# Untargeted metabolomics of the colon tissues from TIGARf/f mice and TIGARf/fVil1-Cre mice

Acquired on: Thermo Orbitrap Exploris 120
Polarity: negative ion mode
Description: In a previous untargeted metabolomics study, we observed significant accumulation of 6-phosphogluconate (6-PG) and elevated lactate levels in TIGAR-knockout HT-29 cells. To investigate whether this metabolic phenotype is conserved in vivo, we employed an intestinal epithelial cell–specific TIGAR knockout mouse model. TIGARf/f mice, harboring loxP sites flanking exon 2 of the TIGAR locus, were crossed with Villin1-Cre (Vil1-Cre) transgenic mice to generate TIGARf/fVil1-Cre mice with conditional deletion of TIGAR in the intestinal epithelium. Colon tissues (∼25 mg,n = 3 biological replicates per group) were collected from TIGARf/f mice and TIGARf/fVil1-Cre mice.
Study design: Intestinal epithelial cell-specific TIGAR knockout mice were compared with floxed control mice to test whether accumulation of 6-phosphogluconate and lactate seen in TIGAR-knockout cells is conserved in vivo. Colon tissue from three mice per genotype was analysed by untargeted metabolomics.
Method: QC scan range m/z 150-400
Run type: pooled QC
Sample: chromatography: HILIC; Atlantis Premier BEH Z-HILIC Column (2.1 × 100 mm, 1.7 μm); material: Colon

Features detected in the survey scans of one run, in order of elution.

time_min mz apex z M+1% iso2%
4.23 194.090 4.0e3 - - -
4.23 151.051 3.2e3 - - -
4.24 337.236 1.6e4 1 18 -
4.24 299.025 3.4e3 - - -
4.25 354.021 2.3e4 - - -
4.25 192.955 2.2e4 - - -
4.25 328.984 2.0e4 - - -
4.25 272.018 1.6e4 - - -
4.25 174.002 1.4e4 - - -
4.25 162.056 9.6e3 - - -
4.25 198.991 9.5e3 - - -
4.25 157.012 9.2e3 - - -
4.25 297.047 8.3e3 - - -
4.25 365.267 8.0e3 - - -
4.25 369.914 7.7e3 - - -
4.25 317.977 7.5e3 - - -
4.25 395.244 7.2e3 - - -
4.25 210.000 6.9e3 - - -
4.25 256.156 6.5e3 - - -
4.25 174.041 6.3e3 - - -
4.25 167.983 6.0e3 - - -
4.25 179.983 6.0e3 - - -
4.25 239.014 5.8e3 - - -
4.25 171.077 5.7e3 - - -
4.25 355.141 5.5e3 - - -
4.25 357.902 5.3e3 - - -
4.25 192.011 5.2e3 - - -
4.25 170.997 5.0e3 - - -
4.25 280.997 4.3e3 - - -
4.25 220.147 4.2e3 - - -
4.25 169.982 4.2e3 - - -
4.25 250.152 3.7e3 - - -
4.25 159.986 3.7e3 - - -
4.25 280.156 3.7e3 - - -
4.25 352.213 3.6e3 - - -
4.25 228.018 3.5e3 - - -
4.25 255.196 3.5e3 - - -
4.25 201.071 2.3e4 - - -
4.25 171.027 2.3e4 - - -
4.25 235.121 2.2e4 - - -
4.25 335.148 2.2e4 - - -
4.25 265.075 2.1e4 - - -
4.25 287.995 1.8e4 - - -
4.25 338.122 1.8e4 - - -
4.25 165.028 1.6e4 - - -
4.25 375.178 1.5e4 - - -
4.25 180.067 1.5e4 - - -
4.25 181.072 1.4e4 - - -
4.25 197.994 1.3e4 - - -
4.25 194.989 1.2e4 - - -
4.25 299.044 1.1e4 - - -
4.25 206.005 1.1e4 - - -
4.25 288.008 1.0e4 - - -
4.25 341.054 9.9e3 - - -
4.25 316.979 7.7e3 - - -
4.25 159.002 7.5e3 - - -
4.25 294.065 7.3e3 - - -
4.25 181.009 7.2e3 - - -
4.25 168.003 7.2e3 - - -
4.25 289.049 6.6e3 - - -
4.25 199.098 6.2e3 - - -
4.25 185.082 6.2e3 - - -
4.25 180.981 6.1e3 - - -
4.25 381.231 5.2e3 - - -
4.25 365.031 5.0e3 - - -
4.25 173.082 4.8e3 - - -
4.25 254.140 4.8e3 - - -
4.25 356.894 4.6e3 - - -
4.25 162.982 4.3e3 - - -
4.25 154.051 4.1e3 - - -
4.25 279.054 3.9e3 - - -
4.25 353.199 3.9e3 - - -
4.25 314.124 3.8e3 - - -
4.25 210.038 3.7e3 - - -
4.25 350.139 3.7e3 - - -
4.25 241.001 3.5e3 - - -
4.25 210.077 3.5e3 - - -
4.25 389.290 3.5e3 - - -
4.25 215.023 3.5e3 - - -
4.25 196.062 3.4e3 - - -
4.26 378.104 6.8e3 - - -
4.26 178.051 4.8e3 - - -
4.26 176.035 4.0e3 - - -
4.26 168.103 3.8e3 - - -
4.26 382.012 3.6e3 - - -
4.26 163.051 3.3e3 - - -
4.27 334.939 1.0e4 - - -
4.27 254.907 4.5e3 - - -
4.27 398.981 4.0e3 - - -
4.28 155.947 2.4e4 - - -
4.28 181.029 2.3e4 - - -
4.28 159.939 2.1e4 - - -
4.28 292.891 1.9e4 - - -
4.28 156.944 1.9e4 - - -
4.28 233.924 1.5e4 - - -
4.28 173.957 1.5e4 - - -
4.28 174.955 1.4e4 - - -
4.28 314.929 1.2e4 - - -
4.28 234.922 9.1e3 - - -
4.28 250.018 6.8e3 - - -
4.28 257.960 6.1e3 - - -
4.28 268.901 4.7e3 - - -
4.28 310.902 4.4e3 - - -
4.28 293.891 3.9e3 - - -
4.28 154.015 3.8e3 - - -
4.29 194.940 1.0e4 - - -
4.29 176.929 4.6e3 - - -
4.30 254.961 1.1e4 - - -
4.30 290.088 4.1e3 - - -
4.30 260.915 3.6e3 - - -
4.31 358.946 1.0e4 - - -
4.31 242.080 4.1e3 - - -
4.31 237.974 3.8e3 - - -
4.32 365.135 1.5e4 1 21 -
4.33 168.981 1.2e4 - - -
4.33 249.956 3.5e3 - - -
4.35 286.002 4.7e3 - - -
4.35 224.979 4.2e3 - - -
4.35 304.940 8.3e3 - - -
4.35 336.910 4.5e3 - - -
4.35 307.914 3.5e3 - - -
4.35 163.061 3.5e3 - - -
4.35 312.973 3.4e3 - - -
4.35 159.019 3.3e3 - - -
4.35 248.002 3.3e3 - - -
4.36 216.082 1.3e4 - - -
4.36 184.984 1.3e4 - - -
4.36 217.066 1.0e4 - - -
4.36 344.958 4.0e3 - - -
4.36 198.050 3.8e3 - - -
4.36 174.030 3.6e3 - - -
4.36 288.979 1.2e4 - - -
4.36 163.037 6.1e3 - - -
4.36 169.027 5.0e3 - - -
4.36 172.050 4.7e3 - - -
4.36 262.976 3.3e3 - - -
4.37 171.031 5.1e3 - - -
4.37 305.891 4.5e3 - - -
4.37 340.934 3.5e3 - - -
4.37 197.045 3.3e3 - - -
4.37 342.999 3.2e3 - - -
4.38 283.953 1.7e4 - - -
4.38 203.104 4.2e3 - - -
4.38 200.039 3.4e3 - - -
4.39 211.929 3.5e3 - - -
4.39 291.064 3.2e3 - - -
4.39 362.981 2.9e4 - - -
4.39 230.085 4.0e3 - - -
4.39 169.002 3.2e3 - - -
4.40 312.172 3.2e3 - - -
4.41 158.035 7.4e3 - - -
4.41 158.047 4.4e3 - - -
4.42 162.042 4.4e3 - - -
4.42 338.937 4.0e3 - - -
4.42 213.113 3.6e3 - - -
4.42 360.989 3.4e3 - - -
4.42 170.035 3.2e3 - - -
4.43 256.934 1.0e4 - - -
4.43 364.978 9.9e3 - - -
4.43 218.167 5.4e3 - - -
4.43 168.031 4.9e3 - - -
4.43 222.937 4.3e3 - - -
4.43 228.077 3.9e3 - - -
4.43 161.010 3.3e3 - - -
4.43 228.969 1.4e4 - - -
4.43 376.118 7.3e3 - - -
4.43 328.968 6.2e3 - - -
4.43 285.950 5.6e3 - - -
4.43 155.024 4.6e3 - - -
4.44 187.097 2.0e4 - - -
4.44 157.039 1.3e4 - - -
4.44 386.943 8.6e3 - - -
4.44 156.019 6.4e3 - - -
4.44 185.046 5.1e3 - - -
4.44 188.985 4.9e3 - - -
4.45 384.997 5.0e3 - - -
4.45 229.065 5.0e3 - - -
4.45 278.987 4.8e3 - - -
4.45 204.069 7.4e3 - - -
4.45 298.247 3.9e3 - - -
4.45 165.986 3.6e3 - - -
4.45 259.909 3.1e3 - - -
4.46 176.817 1.4e4 - - -
4.46 297.280 3.3e3 - - -
4.47 228.799 8.4e3 - - -
4.47 181.048 5.7e3 - - -
4.47 316.739 5.3e3 - - -
4.47 238.994 3.4e3 - - -
4.48 152.996 4.7e3 - - -
4.48 273.942 4.3e3 - - -
4.48 151.051 3.2e3 - - -
4.49 232.014 2.0e4 - - -
4.49 256.940 1.6e4 - - -
4.49 171.958 1.2e4 - - -
4.49 180.813 9.6e3 - - -
4.49 215.838 8.4e3 - - -
4.49 236.005 8.3e3 - - -
4.49 166.914 7.2e3 - - -
4.49 336.969 6.6e3 - - -
4.49 238.031 6.3e3 - - -
4.49 330.021 5.9e3 - - -
4.49 314.017 5.0e3 - - -
4.49 327.046 4.9e3 - - -
4.49 377.085 4.4e3 - - -
4.49 207.046 4.3e3 - - -
4.49 270.216 3.9e3 - - -
4.49 169.002 3.7e3 - - -
4.49 270.751 3.2e3 - - -
4.49 367.953 3.1e3 - - -
4.50 173.009 2.3e4 - - -
4.50 226.997 2.1e4 1 12 35
4.50 274.950 2.0e4 - - -
4.50 174.017 1.6e4 - - -
4.50 363.987 1.5e4 - - -
4.50 254.015 1.3e4 - - -
4.50 258.995 1.0e4 - - -
4.50 278.998 9.3e3 - - -
4.50 211.001 8.8e3 - - -
4.50 234.992 5.8e3 - - -
4.50 159.002 4.4e3 - - -
4.50 176.058 4.1e3 - - -
4.50 232.984 3.6e3 - - -
4.50 217.836 3.6e3 - - -
4.50 226.012 3.4e3 - - -
4.50 332.935 3.3e3 - - -
4.50 256.155 3.3e3 - - -
4.51 275.041 2.3e4 - - -
4.51 178.815 2.0e4 - - -
4.51 200.950 3.4e3 - - -
4.51 159.887 3.2e3 - - -
4.51 180.989 3.6e3 - - -
4.51 162.958 3.5e3 - - -
4.52 243.976 4.6e3 - - -
4.52 265.147 3.7e3 - - -
4.52 368.222 3.2e3 - - -
4.53 309.068 2.8e4 - - -
4.53 243.030 9.5e3 - - -
4.53 303.051 9.2e3 - - -
4.53 150.017 8.3e3 - - -
4.53 212.029 7.6e3 - - -
4.53 395.115 6.9e3 - - -
4.53 225.002 6.7e3 - - -
4.53 252.021 6.3e3 - - -
4.53 367.026 5.8e3 - - -
4.53 265.021 5.2e3 - - -
4.53 385.053 4.5e3 - - -
4.53 394.045 3.6e3 - - -
4.53 285.024 3.4e3 - - -
4.54 325.033 8.2e3 - - -
4.54 307.005 7.8e3 - - -
4.54 334.024 6.4e3 - - -
4.54 389.008 6.3e3 - - -
4.54 318.980 3.8e3 - - -
4.54 231.036 3.6e3 - - -
4.55 168.980 1.0e4 - - -
4.56 316.890 4.2e3 - - -
4.56 239.067 3.5e3 - - -
4.57 388.109 1.6e4 - - -
4.57 361.090 1.1e4 - - -
4.57 384.997 4.4e3 - - -
4.60 202.987 8.7e3 - - -
4.60 348.086 8.4e3 - - -
4.61 384.945 4.9e3 - - -
4.61 210.049 4.8e3 - - -
4.61 181.061 3.6e3 - - -
4.61 164.895 3.6e3 - - -
4.62 256.981 1.2e4 - - -
4.62 168.982 1.1e4 - - -
4.62 378.153 9.7e3 - - -
4.62 200.955 8.7e3 - - -
4.62 157.971 7.0e3 - - -
4.62 187.061 6.6e3 - - -
4.62 302.986 3.9e3 - - -
4.62 198.980 3.7e3 - - -
4.62 207.066 3.3e3 - - -
4.62 218.082 3.3e3 - - -
4.62 169.051 3.2e3 - - -
4.63 165.041 2.5e4 - - -
4.63 220.007 2.4e4 - - -
4.63 257.043 2.3e4 - - -
4.63 317.002 2.1e4 - - -
4.63 192.988 2.1e4 - - -
4.63 210.954 2.0e4 - - -
4.63 292.072 2.0e4 - - -
4.63 279.025 2.0e4 1 32 -
4.63 324.083 1.7e4 - - -
4.63 338.983 1.6e4 - - -
4.63 302.101 1.5e4 - - -
4.63 267.025 1.4e4 - - -
4.63 174.978 1.4e4 - - -
4.63 270.000 1.2e4 - - -
4.63 195.929 1.1e4 - - -
4.63 182.909 1.0e4 - - -
4.63 256.096 1.0e4 - - -
4.63 372.968 9.9e3 - - -
4.63 281.999 9.9e3 - - -
4.63 338.122 9.3e3 - - -
4.63 290.965 9.0e3 - - -
4.63 264.034 8.7e3 - - -
4.63 294.068 8.5e3 - - -
4.63 374.074 7.5e3 - - -
4.63 212.952 6.6e3 - - -
4.63 259.013 6.3e3 - - -
4.63 250.018 6.2e3 - - -
4.63 228.018 5.9e3 - - -
4.63 160.962 4.4e3 - - -
4.63 248.002 4.1e3 - - -
4.63 317.139 3.6e3 - - -
4.63 284.114 3.6e3 - - -
4.63 200.129 3.3e3 - - -
4.63 277.181 3.3e3 - - -
4.63 247.097 3.3e3 - - -
4.63 307.067 1.2e4 - - -
4.63 225.928 8.7e3 - - -
4.63 374.960 5.2e3 - - -
4.63 350.896 4.4e3 - - -
4.64 216.024 1.6e4 - - -
4.64 151.051 3.9e3 - - -
4.64 225.169 3.5e3 - - -
4.65 382.012 3.9e3 - - -
4.65 254.140 3.3e3 - - -
4.68 217.014 6.2e3 - - -
4.68 166.975 4.1e3 - - -
4.69 220.996 2.0e4 - - -
4.69 300.009 7.9e3 - - -
4.69 217.015 7.1e3 - - -
4.69 161.994 6.2e3 - - -
4.69 374.992 5.8e3 - - -
4.69 360.989 3.2e3 - - -
4.70 213.049 1.2e4 - - -
4.70 262.025 4.2e3 - - -
4.71 384.997 5.1e3 - - -
4.71 368.222 3.4e3 - - -
4.72 210.038 6.0e3 - - -
4.72 262.913 3.5e3 - - -
4.72 197.046 3.5e3 - - -
4.72 159.042 1.4e4 - - -
4.72 216.082 1.3e4 - - -
4.72 169.012 1.1e4 - - -
4.72 174.982 1.0e4 - - -
4.72 217.066 9.6e3 - - -
4.72 377.085 8.7e3 - - -
4.72 204.924 8.1e3 - - -
4.72 158.035 6.3e3 - - -
4.72 171.986 6.2e3 - - -
4.72 221.067 4.8e3 - - -
4.72 169.027 4.0e3 - - -
4.72 317.034 3.3e3 - - -
4.72 220.083 3.3e3 - - -
4.72 305.045 3.3e3 - - -
4.72 288.979 1.6e4 - - -
4.72 393.076 1.0e4 - - -
4.72 390.101 1.0e4 - - -
4.72 170.046 1.0e4 - - -
4.72 328.968 8.0e3 - - -
4.72 250.018 4.0e3 - - -
4.73 283.029 2.3e4 - - -
4.73 221.012 1.6e4 - - -
4.73 367.105 1.3e4 - - -
4.73 205.053 1.0e4 - - -
4.73 242.960 8.8e3 - - -
4.73 281.070 6.3e3 - - -
4.73 330.081 5.9e3 - - -
4.73 210.931 4.8e3 - - -
4.73 166.062 4.6e3 - - -
4.73 178.051 3.7e3 - - -
4.73 170.997 3.5e3 - - -
4.73 251.148 3.2e3 - - -
4.74 290.088 2.0e4 - - -
4.74 391.003 4.5e3 - - -
4.74 199.988 3.6e3 - - -
4.74 211.036 3.2e3 - - -
4.75 309.001 4.3e3 - - -
4.75 235.979 3.7e3 - - -
4.76 226.801 1.2e4 - - -
4.77 214.048 9.3e3 - - -
4.77 191.108 3.8e3 - - -
4.77 336.910 3.5e3 - - -
4.79 176.817 5.2e3 - - -
4.79 261.029 3.9e3 - - -
4.79 331.959 9.2e3 - - -
4.79 241.012 4.1e3 - - -
4.80 162.940 3.7e3 - - -
4.80 206.155 3.4e3 - - -
4.80 174.983 9.2e3 - - -
4.80 224.979 4.7e3 - - -
4.80 239.067 3.2e3 - - -
4.80 388.939 3.2e3 - - -
4.81 222.937 4.3e3 - - -
4.81 155.024 3.9e3 - - -
4.81 227.074 1.2e4 - - -
4.81 289.049 6.2e3 - - -
4.81 195.933 5.1e3 - - -
4.82 163.061 3.8e3 - - -
4.82 192.959 1.8e4 - - -
4.82 383.983 6.5e3 - - -
4.83 201.950 1.6e4 - - -
4.83 274.962 6.9e3 - - -
4.83 217.017 6.8e3 - - -
4.83 158.047 4.0e3 - - -
